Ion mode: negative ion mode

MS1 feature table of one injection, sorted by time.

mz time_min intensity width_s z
453.071 11.37 5.1e4 15 -
307.039 11.37 4.4e4 4 -
394.044 11.37 4.2e4 4 -
307.081 11.37 3.5e4 4 -
175.036 11.39 3.6e5 13 -
364.042 11.39 1.1e5 15 -
432.092 11.39 9.5e4 9 -
177.029 11.39 7.2e4 9 -
422.254 11.39 7.0e4 10 -
422.802 11.41 1.5e5 7 -
449.034 11.41 6.4e4 9 -
425.080 11.42 3.2e5 9 1
241.012 11.42 2.5e5 12 -
452.994 11.42 1.8e5 37 -
135.045 11.42 1.6e5 10 -
143.108 11.42 1.5e5 434 -
171.103 11.42 1.4e5 251 -
143.072 11.42 9.9e4 247 -
465.090 11.42 8.0e4 26 -
423.104 11.42 4.7e4 7 -
467.046 11.42 3.7e4 4 -
76.970 11.44 2.1e5 36 -
424.056 11.44 1.1e5 23 -
307.028 11.44 7.3e4 7 -
351.024 11.44 4.7e4 6 -
279.060 11.44 4.1e4 9 -
112.040 11.44 3.9e4 6 -
459.002 11.46 2.5e5 36 1
429.088 11.46 9.2e4 11 -
350.042 11.47 3.2e5 54 -
184.986 11.47 1.1e5 21 -
161.046 11.47 9.1e4 13 -
385.009 11.47 5.3e4 24 -
235.171 11.47 5.3e4 3 -
233.011 11.47 4.8e4 4 -
321.027 11.47 3.9e4 4 -
556.980 11.47 3.9e4 12 -
277.145 11.47 3.6e4 21 -
188.982 11.49 1.7e5 50 -
72.993 11.49 1.2e5 17 -
